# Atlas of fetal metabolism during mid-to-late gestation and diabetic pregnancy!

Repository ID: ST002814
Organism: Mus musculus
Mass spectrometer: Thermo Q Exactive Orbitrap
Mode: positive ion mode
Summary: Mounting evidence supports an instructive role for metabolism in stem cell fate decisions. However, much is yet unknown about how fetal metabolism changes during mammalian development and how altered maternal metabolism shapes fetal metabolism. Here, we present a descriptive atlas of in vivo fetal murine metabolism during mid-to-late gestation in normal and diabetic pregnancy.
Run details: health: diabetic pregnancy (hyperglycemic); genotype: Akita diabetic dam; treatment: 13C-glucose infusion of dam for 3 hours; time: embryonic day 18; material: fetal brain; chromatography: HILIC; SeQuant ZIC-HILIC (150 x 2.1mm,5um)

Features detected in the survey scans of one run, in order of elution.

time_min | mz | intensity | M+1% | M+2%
12.31 | 266.078 | 2.3e4 | - | -
12.31 | 207.091 | 1.9e4 | - | -
12.31 | 162.112 | 1.0e4 | - | -
12.37 | 147.095 | 9.8e4 | - | -
12.37 | 315.186 | 6.2e4 | - | -
12.37 | 147.122 | 4.8e4 | - | -
12.37 | 210.108 | 4.7e4 | - | -
12.37 | 317.217 | 4.1e4 | - | -
12.37 | 340.188 | 3.6e4 | - | -
12.37 | 423.181 | 2.8e4 | - | -
12.37 | 306.080 | 2.6e4 | - | -
12.37 | 112.076 | 1.6e4 | - | -
12.37 | 74.023 | 1.4e4 | - | -
12.37 | 130.102 | 9.6e3 | - | -
12.42 | 490.163 | 1.7e5 | 20 | -
12.42 | 512.146 | 5.1e4 | - | -
12.42 | 260.171 | 4.1e4 | - | -
12.42 | 204.134 | 3.0e4 | - | -
12.42 | 636.254 | 2.8e4 | - | -
12.42 | 225.089 | 2.0e4 | - | -
12.48 | 84.081 | 1.1e5 | - | -
12.48 | 212.060 | 1.0e5 | - | -
12.48 | 212.126 | 8.4e4 | - | -
12.48 | 147.161 | 8.1e4 | - | -
12.48 | 129.102 | 7.9e4 | - | -
12.48 | 147.105 | 7.4e4 | - | -
12.48 | 147.137 | 7.2e4 | - | -
12.48 | 147.103 | 4.4e4 | - | -
12.48 | 710.218 | 4.4e4 | - | -
12.48 | 212.136 | 4.1e4 | - | -
12.48 | 73.902 | 3.9e4 | - | -
12.48 | 506.127 | 2.8e4 | - | -
12.48 | 385.243 | 2.7e4 | - | -
12.48 | 833.208 | 2.2e4 | - | -
12.48 | 322.154 | 2.1e4 | - | -
12.48 | 709.645 | 1.9e4 | - | -
12.48 | 710.505 | 1.2e4 | - | -
12.53 | 147.131 | 1.6e5 | - | -
12.53 | 147.065 | 1.5e5 | - | -
12.53 | 256.164 | 1.3e5 | - | -
12.53 | 286.054 | 1.3e5 | 11 | -
12.53 | 258.060 | 1.0e5 | - | -
12.53 | 213.093 | 9.4e4 | - | -
12.53 | 212.054 | 9.1e4 | - | -
12.53 | 147.101 | 8.2e4 | - | -
12.53 | 147.125 | 8.2e4 | - | -
12.53 | 679.267 | 6.9e4 | 37 | -
12.53 | 212.074 | 5.6e4 | - | -
12.53 | 811.222 | 5.0e4 | 37 | -
12.53 | 212.117 | 5.0e4 | - | -
12.53 | 981.240 | 4.9e4 | - | -
12.53 | 212.108 | 4.5e4 | - | -
12.53 | 130.049 | 3.6e4 | - | -
12.53 | 80.518 | 3.6e4 | - | -
12.53 | 240.049 | 3.2e4 | - | -
12.53 | 212.111 | 3.0e4 | - | -
12.53 | 147.097 | 2.9e4 | - | -
12.53 | 73.352 | 2.8e4 | - | -
12.53 | 813.208 | 2.6e4 | - | -
12.53 | 546.157 | 2.5e4 | - | -
12.53 | 176.033 | 2.5e4 | - | -
12.53 | 87.007 | 1.6e4 | - | -
12.53 | 617.945 | 1.5e4 | - | -
12.53 | 667.102 | 1.4e4 | - | -
12.53 | 621.065 | 1.4e4 | - | -
12.53 | 229.198 | 1.2e4 | - | -
12.53 | 550.189 | 1.1e4 | - | -
12.53 | 274.273 | 9.3e3 | - | -
12.53 | 99.055 | 9.1e3 | - | -
12.53 | 180.101 | 8.6e3 | - | -
12.59 | 194.044 | 1.4e5 | - | -
12.59 | 353.117 | 1.2e5 | - | -
12.59 | 986.192 | 1.2e5 | 33 | -
12.59 | 681.099 | 1.1e5 | 24 | -
12.59 | 253.166 | 1.1e5 | - | -
12.59 | 322.095 | 9.0e4 | - | -
12.59 | 533.162 | 7.6e4 | 24 | -
12.59 | 73.902 | 7.4e4 | - | -
12.59 | 326.088 | 6.8e4 | - | -
12.59 | 709.788 | 5.8e4 | - | -
12.59 | 643.143 | 4.6e4 | - | -
12.59 | 123.594 | 4.2e4 | - | -
12.59 | 876.212 | 4.0e4 | - | -
12.59 | 327.092 | 3.4e4 | - | -
12.59 | 322.091 | 3.2e4 | - | -
12.59 | 380.190 | 3.1e4 | - | -
12.59 | 367.133 | 2.9e4 | - | -
12.59 | 212.078 | 2.6e4 | - | -
12.59 | 490.149 | 2.6e4 | 41 | -
12.59 | 567.248 | 2.6e4 | - | -
12.59 | 439.209 | 2.1e4 | - | -
12.59 | 84.044 | 1.9e4 | - | -
12.59 | 348.070 | 1.9e4 | - | -
12.59 | 498.169 | 1.8e4 | - | -
12.59 | 186.123 | 1.7e4 | - | -
12.59 | 262.049 | 1.7e4 | - | -
12.59 | 74.014 | 1.7e4 | - | -
12.59 | 827.196 | 1.6e4 | - | -
12.59 | 933.552 | 1.4e4 | - | -
12.59 | 226.106 | 1.3e4 | - | -
12.59 | 122.060 | 1.3e4 | - | -
12.59 | 330.201 | 1.2e4 | - | -
12.59 | 447.345 | 9.5e3 | - | -
12.64 | 252.162 | 1.3e5 | - | -
12.64 | 254.169 | 7.5e4 | 30 | -
12.64 | 174.123 | 6.8e4 | - | -
12.64 | 252.143 | 5.9e4 | - | -
12.64 | 571.118 | 5.0e4 | - | -
12.64 | 256.175 | 3.8e4 | - | -
12.64 | 212.174 | 3.3e4 | - | -
12.64 | 247.177 | 3.2e4 | - | -
12.64 | 492.138 | 2.3e4 | - | -
12.64 | 468.241 | 2.0e4 | - | -
12.64 | 166.049 | 1.8e4 | - | -
12.64 | 463.094 | 1.6e4 | - | -
12.64 | 262.142 | 1.3e4 | - | -
12.64 | 394.187 | 1.2e4 | - | -
12.64 | 703.077 | 1.1e4 | - | -
12.64 | 132.090 | 1.0e4 | - | -
12.64 | 206.102 | 9.6e3 | - | -
12.64 | 271.225 | 8.2e3 | - | -
12.70 | 212.129 | 9.6e4 | - | -
12.70 | 177.102 | 7.1e4 | - | -
12.70 | 385.071 | 6.7e4 | 29 | -
12.70 | 687.108 | 6.2e4 | 30 | -
12.70 | 212.012 | 5.4e4 | - | -
12.70 | 401.048 | 3.8e4 | - | -
12.70 | 382.199 | 3.2e4 | - | -
12.70 | 246.222 | 1.4e4 | - | -
12.70 | 117.102 | 1.3e4 | - | -
12.70 | 277.198 | 1.3e4 | - | -
12.70 | 236.111 | 8.1e3 | - | -
12.76 | 160.075 | 6.5e4 | - | -
12.76 | 229.153 | 3.8e4 | - | -
12.76 | 407.053 | 3.0e4 | - | -
12.76 | 212.138 | 2.5e4 | - | -
12.76 | 212.068 | 2.1e4 | - | -
12.76 | 382.013 | 2.0e4 | - | -
12.76 | 442.020 | 1.6e4 | - | -
12.76 | 207.091 | 1.1e4 | - | -
12.76 | 185.068 | 1.0e4 | - | -
12.76 | 211.169 | 1.0e4 | - | -
12.81 | 366.039 | 1.2e5 | 16 | -
12.81 | 152.047 | 1.1e5 | - | -
12.81 | 388.021 | 3.0e4 | - | -
12.81 | 212.050 | 2.0e4 | - | -
12.81 | 423.030 | 1.6e4 | - | -
12.81 | 464.002 | 1.4e4 | - | -
12.81 | 363.045 | 1.3e4 | - | -
12.81 | 289.052 | 1.2e4 | - | -
12.81 | 270.180 | 1.1e4 | - | -
12.81 | 353.205 | 7.3e3 | - | -
12.86 | 191.076 | 9.3e4 | - | -
12.86 | 175.180 | 6.1e4 | - | -
12.86 | 209.074 | 3.2e4 | - | -
12.86 | 175.085 | 2.0e4 | - | -
12.86 | 124.041 | 1.6e4 | - | -
12.86 | 266.077 | 1.5e4 | - | -
12.86 | 429.035 | 1.4e4 | - | -
12.86 | 267.058 | 1.1e4 | - | -
12.86 | 392.285 | 1.0e4 | - | -
12.86 | 164.091 | 8.6e3 | - | -
12.86 | 201.159 | 8.3e3 | - | -
12.91 | 175.055 | 3.6e4 | - | -
12.91 | 231.068 | 2.3e4 | - | -
12.91 | 249.066 | 1.5e4 | - | -
12.91 | 618.071 | 1.1e4 | - | -
12.91 | 370.232 | 7.4e3 | - | -
12.97 | 175.126 | 1.1e5 | - | -
12.97 | 175.144 | 1.0e5 | 9 | -
12.97 | 70.065 | 3.0e4 | - | -
12.97 | 130.097 | 2.0e4 | - | -
12.97 | 175.100 | 1.7e4 | - | -
12.97 | 148.079 | 9.9e3 | - | -
12.97 | 264.158 | 9.7e3 | - | -
12.97 | 447.345 | 7.9e3 | - | -
13.03 | 158.092 | 1.1e5 | 10 | -
13.03 | 178.128 | 9.2e4 | - | -
13.03 | 219.082 | 8.2e4 | - | -
13.03 | 219.108 | 3.1e4 | - | -
13.03 | 179.131 | 2.7e4 | 23 | -
13.03 | 295.076 | 2.0e4 | - | -
13.03 | 254.091 | 1.8e4 | - | -
13.03 | 349.229 | 1.8e4 | - | -
13.03 | 164.008 | 1.2e4 | - | -
13.03 | 253.095 | 1.2e4 | - | -
13.03 | 317.058 | 1.1e4 | - | -
13.03 | 198.096 | 9.5e3 | - | -
13.03 | 134.081 | 9.1e3 | - | -
13.03 | 202.106 | 8.7e3 | - | -
13.03 | 201.123 | 8.5e3 | - | -
13.03 | 189.147 | 7.8e3 | - | -
13.03 | 151.086 | 7.7e3 | - | -
13.03 | 354.283 | 7.2e3 | - | -
13.03 | 154.990 | 6.8e3 | - | -
13.09 | 175.094 | 9.4e4 | - | -
13.09 | 175.103 | 4.1e4 | - | -
13.09 | 238.114 | 4.0e4 | - | -
13.09 | 175.130 | 3.4e4 | - | -
13.09 | 237.080 | 2.9e4 | - | -
13.09 | 174.933 | 1.5e4 | - | -
13.09 | 213.074 | 1.5e4 | - | -
13.09 | 259.074 | 1.4e4 | - | -
13.09 | 277.072 | 1.2e4 | - | -
13.09 | 178.985 | 1.1e4 | - | -
13.09 | 157.108 | 1.1e4 | - | -
13.09 | 118.089 | 1.0e4 | - | -
13.09 | 183.137 | 9.6e3 | - | -
13.09 | 181.122 | 8.4e3 | - | -
13.09 | 216.122 | 8.3e3 | - | -
13.09 | 146.117 | 7.4e3 | - | -
13.09 | 112.050 | 6.9e3 | - | -
13.09 | 111.117 | 6.4e3 | - | -
13.14 | 175.127 | 8.7e4 | - | -
13.14 | 255.096 | 6.9e4 | 16 | -
13.14 | 175.135 | 4.2e4 | - | -
13.14 | 212.114 | 2.8e4 | - | -
13.14 | 275.090 | 2.7e4 | - | -
13.14 | 200.164 | 1.1e4 | - | -
13.14 | 200.127 | 1.1e4 | - | -
13.14 | 180.903 | 1.0e4 | - | -
13.14 | 570.996 | 9.6e3 | - | -
13.14 | 229.198 | 8.5e3 | - | -
13.14 | 187.107 | 8.5e3 | - | -
13.14 | 188.091 | 8.5e3 | - | -
13.14 | 502.000 | 8.5e3 | - | -
13.14 | 250.179 | 8.0e3 | - | -
13.14 | 123.007 | 6.7e3 | - | -
13.14 | 193.143 | 6.2e3 | - | -
13.20 | 123.040 | 1.1e5 | - | -
13.20 | 175.132 | 2.0e4 | - | -
13.20 | 354.034 | 1.3e4 | - | -
13.20 | 354.022 | 7.0e3 | - | -
13.20 | 216.159 | 6.6e3 | - | -
13.20 | 104.042 | 5.2e3 | - | -
13.26 | 212.122 | 9.8e3 | - | -
13.26 | 336.913 | 8.1e3 | - | -
13.26 | 253.179 | 6.8e3 | - | -
13.32 | 163.032 | 2.4e4 | - | -
13.32 | 218.983 | 1.6e4 | - | -
13.32 | 226.107 | 8.1e3 | - | -
13.37 | 203.006 | 3.6e4 | - | -
13.37 | 223.953 | 2.1e4 | - | -
13.37 | 125.038 | 1.7e4 | - | -
13.37 | 193.001 | 9.9e3 | - | -
13.37 | 158.921 | 8.4e3 | - | -
13.37 | 180.086 | 7.1e3 | - | -
13.37 | 240.170 | 7.1e3 | - | -
13.37 | 320.216 | 6.8e3 | - | -
13.37 | 260.010 | 6.6e3 | - | -
13.37 | 137.980 | 6.0e3 | - | -
13.37 | 179.010 | 5.9e3 | - | -
13.43 | 201.972 | 1.8e4 | - | -
13.43 | 291.067 | 1.6e4 | - | -
13.43 | 220.924 | 1.5e4 | - | -
13.43 | 186.911 | 1.0e4 | - | -
13.43 | 171.120 | 5.7e3 | - | -
13.43 | 262.906 | 5.6e3 | - | -
13.48 | 451.117 | 8.8e4 | 29 | 26
13.48 | 473.100 | 4.3e4 | 24 | -
13.48 | 217.949 | 1.8e4 | - | -
13.48 | 222.920 | 1.4e4 | - | -
13.48 | 242.998 | 1.3e4 | - | -
13.48 | 147.168 | 1.0e4 | - | -
13.48 | 495.082 | 8.9e3 | - | -
13.48 | 212.340 | 7.4e3 | - | -
13.48 | 342.200 | 7.1e3 | - | -
13.48 | 445.163 | 6.5e3 | - | -
13.48 | 316.160 | 6.5e3 | - | -
13.48 | 255.231 | 4.9e3 | - | -
13.54 | 142.948 | 7.1e4 | - | -
13.54 | 190.131 | 3.7e4 | - | -
13.54 | 274.056 | 2.5e4 | - | -
13.54 | 400.222 | 2.0e4 | - | -
13.54 | 189.105 | 1.5e4 | - | -
13.54 | 189.123 | 9.6e3 | - | -
13.54 | 233.098 | 7.5e3 | - | -
13.60 | 144.113 | 2.6e4 | - | -
13.60 | 211.116 | 2.5e4 | - | -
13.60 | 212.136 | 1.7e4 | - | -
13.60 | 89.071 | 8.4e3 | - | -
13.60 | 205.004 | 6.0e3 | - | -
13.60 | 198.943 | 5.7e3 | - | -
13.60 | 274.175 | 4.5e3 | - | -
13.66 | 189.163 | 1.2e4 | - | -
13.66 | 189.202 | 7.1e3 | - | -
13.66 | 279.092 | 5.8e3 | - | -
13.66 | 112.076 | 5.7e3 | - | -
13.66 | 190.957 | 4.7e3 | - | -
13.72 | 241.085 | 6.2e3 | - | -
13.72 | 103.087 | 6.1e3 | - | -
13.72 | 136.946 | 6.0e3 | - | -
13.72 | 226.179 | 5.4e3 | - | -
13.72 | 110.060 | 5.2e3 | - | -
13.72 | 200.967 | 5.0e3 | - | -
13.83 | 212.130 | 4.2e4 | - | -
13.83 | 320.927 | 6.6e3 | - | -
13.83 | 710.504 | 6.4e3 | - | -
13.83 | 118.100 | 4.9e3 | - | -
13.83 | 106.972 | 4.8e3 | - | -
13.90 | 262.887 | 8.8e4 | - | -
13.90 | 274.958 | 8.5e4 | - | -
13.90 | 284.869 | 5.1e4 | - | -
13.90 | 279.913 | 4.7e4 | - | -
13.90 | 212.011 | 3.4e4 | - | -
13.90 | 306.851 | 1.9e4 | - | -
13.90 | 300.842 | 9.6e3 | - | -
13.90 | 366.909 | 9.5e3 | - | -
13.90 | 344.927 | 8.0e3 | - | -
13.90 | 473.974 | 7.5e3 | - | -
13.90 | 278.861 | 6.8e3 | - | -
13.95 | 325.895 | 1.4e4 | - | -
13.95 | 469.019 | 1.2e4 | - | -
13.95 | 360.904 | 8.4e3 | - | -
13.95 | 303.901 | 6.2e3 | - | -
13.95 | 325.883 | 5.9e3 | - | -
13.95 | 287.220 | 5.9e3 | - | -
13.95 | 213.123 | 5.5e3 | - | -
13.95 | 232.190 | 5.3e3 | - | -
13.95 | 204.159 | 5.1e3 | - | -
13.95 | 213.184 | 4.9e3 | - | -
14.07 | 212.014 | 2.2e4 | - | -
14.07 | 91.054 | 4.8e3 | - | -
14.07 | 81.017 | 4.5e3 | - | -
14.07 | 104.074 | 4.4e3 | - | -
14.13 | 162.112 | 6.7e3 | - | -
14.13 | 260.009 | 5.4e3 | - | -
14.13 | 286.200 | 5.1e3 | - | -
14.13 | 246.242 | 4.6e3 | - | -
14.19 | 299.257 | 4.9e3 | - | -
14.19 | 156.138 | 4.4e3 | - | -
14.25 | 212.071 | 2.1e4 | - | -
14.25 | 212.114 | 2.0e4 | - | -
14.25 | 154.086 | 6.3e3 | - | -
14.25 | 150.026 | 5.2e3 | - | -
14.31 | 337.897 | 1.7e5 | - | -
14.31 | 354.924 | 1.2e5 | - | -
14.31 | 342.853 | 5.0e4 | - | -
14.31 | 359.879 | 4.4e4 | - | -
14.31 | 364.835 | 4.0e4 | - | -
14.31 | 400.894 | 1.9e4 | - | -
14.31 | 386.816 | 1.3e4 | - | -
14.31 | 405.849 | 1.3e4 | - | -
14.31 | 156.990 | 9.1e3 | - | -
14.31 | 277.094 | 8.9e3 | - | -
14.31 | 468.857 | 7.8e3 | - | -
14.31 | 709.645 | 6.5e3 | - | -
14.31 | 154.990 | 6.2e3 | - | -
14.31 | 118.072 | 5.4e3 | - | -
14.31 | 353.205 | 5.3e3 | - | -
14.31 | 186.185 | 5.1e3 | - | -
14.31 | 134.044 | 4.8e3 | - | -
14.31 | 249.195 | 4.7e3 | - | -
14.31 | 406.221 | 4.0e3 | - | -
14.37 | 176.961 | 4.9e3 | - | -
14.37 | 118.090 | 4.8e3 | - | -
14.42 | 272.257 | 5.3e3 | - | -
14.48 | 212.179 | 2.3e4 | - | -
14.48 | 143.048 | 8.7e3 | - | -
14.54 | 203.052 | 9.4e3 | - | -
14.54 | 175.107 | 4.0e3 | - | -
14.60 | 193.094 | 6.2e4 | - | -
14.60 | 212.129 | 4.1e4 | - | -
14.60 | 245.148 | 5.4e3 | - | -
14.60 | 106.972 | 5.2e3 | - | -
14.66 | 340.040 | 6.3e3 | - | -
14.66 | 255.231 | 4.7e3 | - | -
14.71 | 212.117 | 1.5e4 | - | -
14.71 | 198.096 | 4.7e3 | - | -
14.78 | 223.985 | 7.6e3 | - | -
14.78 | 195.973 | 7.3e3 | - | -
14.78 | 152.070 | 5.5e3 | - | -
14.78 | 193.143 | 4.8e3 | - | -
14.78 | 221.022 | 4.7e3 | - | -
14.78 | 100.024 | 4.1e3 | - | -
14.78 | 215.157 | 3.9e3 | - | -
14.84 | 434.890 | 2.3e4 | - | -
14.84 | 497.885 | 1.2e4 | - | -
14.84 | 439.846 | 8.6e3 | - | -
14.89 | 417.863 | 1.0e4 | - | -
14.89 | 421.320 | 5.9e3 | - | -
14.89 | 226.179 | 5.8e3 | - | -
14.89 | 304.935 | 5.0e3 | - | -
14.89 | 207.059 | 4.2e3 | - | -
14.96 | 112.076 | 6.1e3 | - | -
14.96 | 159.101 | 4.9e3 | - | -
14.96 | 185.076 | 4.2e3 | - | -
15.01 | 103.123 | 7.6e3 | - | -
15.07 | 212.090 | 1.5e5 | - | -
15.07 | 212.175 | 3.3e4 | - | -
15.07 | 100.039 | 5.7e3 | - | -
15.07 | 227.199 | 4.9e3 | - | -
15.07 | 286.200 | 4.2e3 | - | -
15.13 | 232.117 | 6.1e3 | - | -
15.18 | 290.033 | 1.5e4 | - | -
15.18 | 279.092 | 5.2e3 | - | -
15.18 | 267.975 | 5.2e3 | - | -
15.18 | 621.691 | 4.7e3 | - | -
15.18 | 122.096 | 4.4e3 | - | -
15.25 | 141.050 | 4.9e4 | - | -
